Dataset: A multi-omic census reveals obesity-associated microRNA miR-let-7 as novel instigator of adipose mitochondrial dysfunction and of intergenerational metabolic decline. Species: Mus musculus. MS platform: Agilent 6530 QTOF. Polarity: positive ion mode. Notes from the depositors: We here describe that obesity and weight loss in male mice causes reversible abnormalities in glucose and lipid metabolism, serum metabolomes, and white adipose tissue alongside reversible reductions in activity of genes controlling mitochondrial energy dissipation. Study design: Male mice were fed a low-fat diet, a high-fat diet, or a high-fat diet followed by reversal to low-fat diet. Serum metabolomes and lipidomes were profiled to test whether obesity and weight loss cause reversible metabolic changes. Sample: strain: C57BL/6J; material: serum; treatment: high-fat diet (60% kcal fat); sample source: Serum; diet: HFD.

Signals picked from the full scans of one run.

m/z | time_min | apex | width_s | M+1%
538.127 | 1.49 | 1.4e3 | 2 | -
139.050 | 1.49 | 9.8e2 | 2 | -
381.087 | 1.49 | 8.3e2 | 2 | -
231.138 | 1.49 | 7.0e2 | 4 | -
326.058 | 1.49 | 3.2e3 | 4 | 36
355.073 | 1.49 | 2.9e3 | 3 | 15
177.033 | 1.49 | 1.7e3 | 3 | -
625.140 | 1.49 | 1.4e3 | 2 | 44
179.048 | 1.49 | 1.4e3 | 2 | -
689.059 | 1.49 | 1.3e3 | 3 | -
278.149 | 1.49 | 7.2e2 | 2 | -
711.116 | 1.49 | 7.1e2 | 4 | -
735.090 | 1.49 | 6.9e2 | 4 | -
355.076 | 1.50 | 2.4e3 | 3 | 18
334.542 | 1.50 | 1.6e3 | 3 | -
666.076 | 1.50 | 1.5e3 | 3 | -
242.150 | 1.50 | 1.2e3 | 3 | -
318.068 | 1.50 | 1.1e3 | 2 | -
220.126 | 1.50 | 1.1e3 | 4 | -
659.112 | 1.50 | 1.0e3 | 4 | -
197.055 | 1.50 | 9.7e2 | 2 | -
242.563 | 1.50 | 8.8e2 | 2 | -
598.133 | 1.50 | 6.7e2 | 5 | -
339.157 | 1.50 | 2.8e3 | 1 | -
242.116 | 1.50 | 1.9e3 | 3 | -
280.134 | 1.50 | 1.0e3 | 6 | -
673.093 | 1.50 | 9.7e2 | 4 | -
151.061 | 1.50 | 8.6e2 | 1 | -
199.069 | 1.51 | 2.3e3 | 5 | -
348.068 | 1.51 | 1.5e3 | 5 | -
190.081 | 1.51 | 1.3e3 | 3 | -
631.122 | 1.52 | 2.2e3 | 2 | 31
348.989 | 1.52 | 2.0e3 | 2 | -
271.002 | 1.52 | 1.8e3 | 3 | -
426.079 | 1.52 | 1.3e3 | 2 | -
264.123 | 1.52 | 1.1e3 | 2 | -
214.003 | 1.52 | 9.9e2 | 3 | -
219.946 | 1.52 | 9.3e2 | 2 | -
303.143 | 1.52 | 8.2e2 | 1 | -
125.528 | 1.52 | 6.9e2 | 3 | -
